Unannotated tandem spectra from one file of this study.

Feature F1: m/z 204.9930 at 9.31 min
127.0183=61,159.9715=11,161.9871=64,187.9664=8,204.9930=100
